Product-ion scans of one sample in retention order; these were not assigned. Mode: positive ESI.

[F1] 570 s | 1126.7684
<pre>
(376.2591,100)
(377.2623,22)
(751.5101,21)
(752.5135,10)
</pre>

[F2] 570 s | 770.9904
<pre>
(376.2591,19)
(377.2625,6)
(393.2855,11)
(395.2322,17)
(395.7336,8)
(398.2408,100)
(399.2443,8)
(404.2379,7)
(582.8575,11)
(583.3594,8)
</pre>

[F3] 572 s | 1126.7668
<pre>
(376.2593,100)
(377.2622,21)
(751.5097,23)
(752.5136,10)
</pre>

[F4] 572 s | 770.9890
<pre>
(376.2594,19)
(377.2623,6)
(393.2856,10)
(395.2325,10)
(395.7339,5)
(398.2410,100)
(399.2441,8)
(404.2383,5)
(582.8585,6)
(583.3603,4)
</pre>

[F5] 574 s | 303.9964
<pre>
(179.9935,10)
(207.9888,10)
(208.9957,11)
(211.0121,31)
(212.0149,5)
(223.0125,58)
(224.0144,7)
(240.9684,12)
(255.9917,100)
(256.9949,14)
(257.9883,9)
(303.9954,25)
</pre>

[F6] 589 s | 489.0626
<pre>
(144.0445,100)
(145.0477,12)
(179.0164,10)
(192.0237,6)
(205.0372,20)
(207.0121,14)
(225.0031,11)
(238.0272,6)
(239.0191,23)
(273.0062,11)
(285.0242,8)
(302.9867,7)
(319.0128,19)
(489.0615,58)
</pre>

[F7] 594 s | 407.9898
<pre>
(106.9982,100)
(222.0039,15)
(255.9915,40)
(280.9991,15)
(282.0069,19)
(299.9632,27)
(301.9962,19)
(313.9802,21)
(314.9857,16)
(327.9579,10)
(342.9810,9)
(359.9843,75)
(360.9910,42)
(361.9855,11)
</pre>

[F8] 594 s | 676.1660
<pre>
(289.9793,100)
(290.9817,14)
(291.9755,14)
</pre>

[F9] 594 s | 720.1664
<pre>
(289.9793,100)
(290.9820,15)
(291.9761,15)
</pre>

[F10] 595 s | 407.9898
<pre>
(106.9981,100)
(222.0035,15)
(255.9914,38)
(279.9911,7)
(280.9990,11)
(282.0072,16)
(299.9636,24)
(301.9970,18)
(313.9794,19)
(314.9849,12)
(327.9573,6)
(359.9846,58)
(360.9918,34)
(361.9862,11)
</pre>

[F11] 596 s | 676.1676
<pre>
(289.9789,100)
(290.9815,13)
(291.9753,14)
</pre>

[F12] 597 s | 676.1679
<pre>
(289.9798,100)
(290.9825,14)
(291.9760,14)
</pre>

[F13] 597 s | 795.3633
<pre>
(106.9982,12)
(359.9856,7)
(360.9933,5)
(407.9892,5)
(409.1744,100)
(410.1786,20)
(795.3604,13)
</pre>

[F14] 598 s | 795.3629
<pre>
(106.9986,13)
(359.9862,7)
(360.9938,6)
(407.9897,5)
(409.1749,100)
(410.1787,18)
(795.3615,13)
</pre>

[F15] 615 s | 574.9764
<pre>
(119.0852,12)
(196.9949,5)
(228.9688,16)
(229.9730,4)
(243.9919,100)
(244.9930,10)
(245.9882,10)
(261.0038,4)
(289.9796,7)
(299.9637,22)
(302.9866,6)
(315.9973,14)
(573.1802,6)
(574.9742,50)
</pre>

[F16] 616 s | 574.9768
<pre>
(119.0857,7)
(228.9682,19)
(243.9923,100)
(244.9949,12)
(245.9885,9)
(289.9795,9)
(299.9652,19)
(302.9893,5)
(315.9965,15)
(480.0054,5)
(574.9752,50)
</pre>

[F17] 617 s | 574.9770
<pre>
(119.0855,6)
(195.9877,5)
(198.0050,4)
(228.9689,17)
(243.9919,100)
(244.9947,9)
(245.9895,11)
(289.9790,8)
(299.9645,20)
(300.9693,4)
(302.9890,5)
(315.9952,13)
(480.0058,8)
(574.9739,52)
</pre>

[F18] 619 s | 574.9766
<pre>
(119.0849,5)
(198.0033,4)
(228.9685,13)
(243.9919,100)
(244.9929,8)
(245.9882,10)
(289.9783,8)
(299.9637,17)
(302.9852,5)
(315.9965,10)
(480.0055,13)
(572.9562,9)
(574.9727,49)
</pre>

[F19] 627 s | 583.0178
<pre>
(221.0505,6)
(222.0039,4)
(240.0147,100)
(241.0169,10)
(242.0136,6)
(254.0301,20)
(255.9916,9)
(282.0258,11)
(285.9996,5)
(494.9975,5)
(541.0049,51)
(542.0069,14)
(543.0035,9)
(583.0152,27)
</pre>

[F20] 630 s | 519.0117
<pre>
(199.0249,26)
(211.9960,14)
(213.0028,7)
(227.0203,21)
(245.9838,11)
(261.0070,100)
(262.0098,11)
(263.0025,10)
(409.9768,11)
(471.0057,10)
</pre>

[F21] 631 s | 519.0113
<pre>
(199.0247,24)
(211.9957,11)
(213.0018,4)
(227.0190,20)
(245.9838,9)
(261.0073,100)
(262.0097,9)
(263.0028,8)
(409.9774,10)
(471.0058,10)
</pre>

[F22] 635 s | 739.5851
<pre>
(90.0550,47)
(334.2744,5)
(352.2851,16)
(370.2954,100)
(371.2988,21)
</pre>

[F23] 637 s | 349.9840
<pre>
(106.9981,59)
(108.9940,4)
(228.9683,10)
(236.0201,7)
(243.9916,100)
(244.9943,14)
(245.9876,12)
(287.9639,44)
(288.9655,6)
(289.9591,6)
(301.9799,12)
(302.9871,82)
(303.9901,13)
(304.9845,11)
</pre>

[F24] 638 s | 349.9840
<pre>
(106.9983,50)
(228.9685,10)
(236.0200,5)
(243.9917,100)
(244.9942,10)
(245.9885,12)
(287.9640,44)
(288.9666,6)
(289.9609,6)
(301.9800,10)
(302.9873,67)
(303.9893,8)
(304.9836,7)
</pre>

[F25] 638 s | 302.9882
<pre>
(222.0043,6)
(228.9677,10)
(236.0189,5)
(243.9915,100)
(244.9937,11)
(245.9890,11)
(253.9763,4)
(254.9825,5)
(255.9921,4)
(287.9641,19)
(302.9869,66)
</pre>

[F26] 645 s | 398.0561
<pre>
(171.0297,4)
(199.0246,34)
(211.9959,20)
(213.0031,6)
(214.0107,5)
(227.0193,22)
(245.9840,15)
(261.0071,100)
(262.0100,12)
(263.0023,8)
</pre>

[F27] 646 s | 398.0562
<pre>
(199.0246,31)
(211.9963,19)
(213.0027,6)
(227.0198,19)
(245.9841,13)
(261.0074,100)
(262.0104,11)
(263.0032,8)
</pre>

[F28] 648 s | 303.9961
<pre>
(207.9884,7)
(208.9959,7)
(210.0038,8)
(211.0116,13)
(223.0119,27)
(224.0174,7)
(240.9682,9)
(241.9761,41)
(242.9787,5)
(255.9918,9)
(256.9996,50)
(258.0021,7)
(258.9959,5)
(303.9953,100)
</pre>

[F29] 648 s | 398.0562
<pre>
(199.0244,34)
(211.9961,22)
(213.0025,7)
(227.0195,23)
(245.9838,16)
(261.0071,100)
(262.0097,13)
(263.0036,9)
</pre>

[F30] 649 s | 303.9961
<pre>
(207.9886,7)
(208.9961,7)
(210.0039,8)
(211.0118,14)
(223.0121,28)
(224.0176,6)
(240.9684,8)
(241.9765,41)
(242.9792,5)
(255.9921,9)
(256.9999,50)
(258.0023,6)
(288.9721,5)
(303.9956,100)
</pre>

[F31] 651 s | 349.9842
<pre>
(106.9984,53)
(192.0476,9)
(243.9921,100)
(244.9949,14)
(245.9875,12)
(253.9772,7)
(255.9915,7)
(268.9998,6)
(287.9638,32)
(288.9658,6)
(301.9796,20)
(302.9874,89)
(303.9890,13)
(304.9848,11)
</pre>

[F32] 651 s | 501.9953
<pre>
(167.0396,5)
(195.0359,7)
(302.9871,4)
(407.9854,8)
(453.9938,6)
(455.9872,12)
(483.9848,8)
(501.9933,100)
</pre>

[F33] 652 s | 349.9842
<pre>
(106.9981,42)
(192.0477,5)
(199.1674,5)
(243.9915,100)
(244.9950,8)
(245.9882,8)
(253.9757,9)
(255.9929,7)
(268.9995,6)
(287.9637,29)
(301.9797,19)
(302.9875,80)
(303.9888,13)
(304.9850,9)
</pre>

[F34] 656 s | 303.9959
<pre>
(179.9935,6)
(181.0012,5)
(207.9885,9)
(208.9965,14)
(210.0032,6)
(223.0118,8)
(239.9605,6)
(240.9682,26)
(241.9760,43)
(255.9919,23)
(256.9996,58)
(258.0019,10)
(258.9963,6)
(303.9954,100)
</pre>

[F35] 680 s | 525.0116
<pre>
(221.0509,5)
(240.0147,100)
(241.0178,13)
(242.0114,6)
(254.0304,14)
(282.0263,4)
(298.0031,10)
(467.9750,6)
(482.9987,53)
(484.0020,11)
(484.9947,8)
(525.0103,21)
</pre>

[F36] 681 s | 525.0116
<pre>
(240.0147,100)
(241.0177,11)
(242.0116,6)
(254.0303,12)
(298.0018,7)
(467.9760,5)
(482.9993,37)
(484.0011,9)
(484.9964,6)
(525.0093,14)
</pre>

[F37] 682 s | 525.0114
<pre>
(240.0149,100)
(241.0176,11)
(242.0113,6)
(254.0315,14)
(255.9928,4)
(282.0256,4)
(298.0030,8)
(467.9765,6)
(482.9992,51)
(484.0012,11)
(484.9957,8)
(525.0112,21)
</pre>

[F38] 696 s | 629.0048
<pre>
(258.9908,6)
(286.0034,100)
(287.0048,14)
(287.9988,12)
(295.9868,4)
(300.0189,7)
(310.0029,8)
(337.9983,7)
(356.0083,15)
(538.9895,5)
(586.9940,76)
(587.9963,22)
(588.9898,14)
(629.0040,49)
</pre>

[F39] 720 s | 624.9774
<pre>
(243.9914,22)
(262.9554,30)
(267.9909,13)
(277.9794,26)
(286.9556,39)
(301.9792,20)
(302.9860,29)
(315.9950,19)
(319.9894,47)
(343.9903,100)
(344.9966,54)
(345.9898,33)
(604.9664,17)
(606.9650,13)
</pre>

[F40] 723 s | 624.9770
<pre>
(243.9922,19)
(262.9568,28)
(277.9801,26)
(286.9568,33)
(289.9814,15)
(301.9804,23)
(302.9879,26)
(315.9968,20)
(319.9914,33)
(343.9915,100)
(344.9974,66)
(345.9907,33)
(346.9943,15)
(604.9692,14)
</pre>

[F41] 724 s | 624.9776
<pre>
(243.9933,19)
(262.9572,26)
(277.9801,26)
(286.9563,35)
(289.9794,16)
(301.9809,22)
(302.9881,25)
(315.9968,17)
(319.9912,35)
(343.9908,100)
(344.9967,65)
(345.9897,34)
(346.9939,15)
(604.9681,14)
</pre>

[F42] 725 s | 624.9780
<pre>
(243.9916,21)
(262.9562,31)
(277.9803,31)
(286.9565,46)
(287.9603,15)
(289.9785,16)
(301.9785,24)
(302.9866,32)
(303.9870,16)
(315.9949,19)
(319.9906,36)
(343.9901,100)
(344.9966,71)
(345.9882,32)
</pre>

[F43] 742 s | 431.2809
<pre>
(90.0552,58)
(155.0704,29)
(390.2314,100)
(391.2347,25)
(412.3053,86)
(413.3105,27)
</pre>

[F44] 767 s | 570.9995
<pre>
(223.9835,6)
(255.9919,44)
(256.9989,14)
(257.9720,10)
(258.9835,8)
(270.0082,16)
(286.0028,24)
(298.0046,12)
(480.9837,16)
(498.9372,8)
(528.9872,100)
(529.9883,19)
(530.9844,22)
(570.9966,27)
</pre>

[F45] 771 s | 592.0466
<pre>
(199.0243,27)
(211.9957,10)
(213.0029,4)
(227.0192,22)
(245.9834,9)
(261.0070,100)
(262.0097,12)
(263.0032,10)
</pre>

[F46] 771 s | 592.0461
<pre>
(199.0248,24)
(211.9965,10)
(213.0036,4)
(227.0197,25)
(245.9840,8)
(261.0074,100)
(262.0103,12)
(263.0031,9)
</pre>

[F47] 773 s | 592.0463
<pre>
(199.0248,23)
(211.9960,8)
(213.0039,4)
(227.0198,23)
(245.9832,9)
(261.0075,100)
(262.0107,11)
(263.0035,7)
</pre>

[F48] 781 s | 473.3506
<pre>
(95.0849,6)
(112.0281,31)
(131.0012,17)
(149.0129,7)
(217.1268,23)
(223.0487,21)
(267.1637,18)
(285.1735,15)
(303.1845,6)
(322.2263,100)
(322.7277,40)
(323.2294,6)
(359.2101,22)
(473.3477,19)
</pre>

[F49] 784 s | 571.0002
<pre>
(165.0004,5)
(240.0142,100)
(241.0173,15)
(242.0110,6)
(254.0302,27)
(282.0248,9)
(343.9872,5)
(480.9825,6)
(498.9411,6)
(513.9622,7)
(528.9868,52)
(529.9865,15)
(530.9830,12)
(570.9966,39)
</pre>

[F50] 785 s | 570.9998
<pre>
(221.0510,5)
(240.0145,100)
(241.0175,10)
(242.0107,6)
(254.0304,23)
(282.0250,11)
(328.9670,6)
(343.9908,5)
(480.9825,4)
(498.9390,6)
(528.9859,36)
(529.9893,8)
(530.9852,8)
(570.9968,27)
</pre>

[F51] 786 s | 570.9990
<pre>
(221.0503,5)
(240.0146,100)
(241.0179,12)
(242.0109,6)
(254.0298,20)
(282.0249,10)
(328.9674,6)
(343.9899,5)
(480.9841,5)
(498.9400,6)
(528.9865,35)
(529.9886,8)
(530.9832,7)
(570.9966,25)
</pre>

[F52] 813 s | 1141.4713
<pre>
(155.0697,1)
(367.1340,2)
(453.1721,2)
(539.2086,3)
(625.2462,3)
(626.2474,1)
(711.2828,3)
(797.3193,2)
(883.3561,2)
(969.3868,1)
(1055.4279,2)
(1141.4639,100)
</pre>

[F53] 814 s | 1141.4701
<pre>
(155.0695,2)
(281.1015,1)
(367.1377,2)
(453.1733,3)
(539.2084,3)
(540.2114,1)
(625.2452,3)
(626.2471,1)
(711.2794,3)
(797.3213,3)
(883.3527,2)
(969.3889,1)
(1055.4338,2)
(1141.4650,100)
</pre>

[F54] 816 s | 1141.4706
<pre>
(453.1722,3)
(539.2081,3)
(625.2448,3)
(711.2860,3)
(797.3209,3)
(1141.4646,100)
</pre>

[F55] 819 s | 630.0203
<pre>
(199.0246,18)
(211.9973,5)
(227.0195,17)
(245.9826,5)
(261.0067,35)
(322.0134,4)
(370.0170,100)
(371.0193,18)
(372.0141,12)
(630.0197,8)
</pre>

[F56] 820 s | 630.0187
<pre>
(199.0242,18)
(211.9944,5)
(227.0190,12)
(245.9842,6)
(261.0068,28)
(370.0168,100)
(371.0192,21)
(372.0131,15)
(630.0188,7)
</pre>

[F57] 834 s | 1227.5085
<pre>
(69.0332,1)
(155.0698,3)
(241.1080,1)
(539.2088,1)
(625.2460,2)
(711.2812,2)
(1227.5043,100)
</pre>

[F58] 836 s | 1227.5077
<pre>
(155.0702,2)
(1227.5049,100)
</pre>

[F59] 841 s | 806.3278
<pre>
(69.0328,9)
(155.0696,14)
(173.0801,5)
(367.1352,8)
(803.3138,14)
(803.8192,20)
(804.3200,15)
(806.3222,100)
</pre>

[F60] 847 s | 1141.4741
<pre>
(155.0699,2)
(1141.4661,100)
</pre>

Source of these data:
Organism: Burkholderia
Mass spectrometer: impact
Preparation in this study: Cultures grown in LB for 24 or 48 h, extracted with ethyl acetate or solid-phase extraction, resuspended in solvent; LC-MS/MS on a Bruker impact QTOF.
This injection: strain: Burkholderia cenocepacia J2315; extract: ethyl acetate; medium: LB; genotype: wild type
Project: Burkholderia trimethoprim LB
Tags: Burkholderia, Trimethoprim
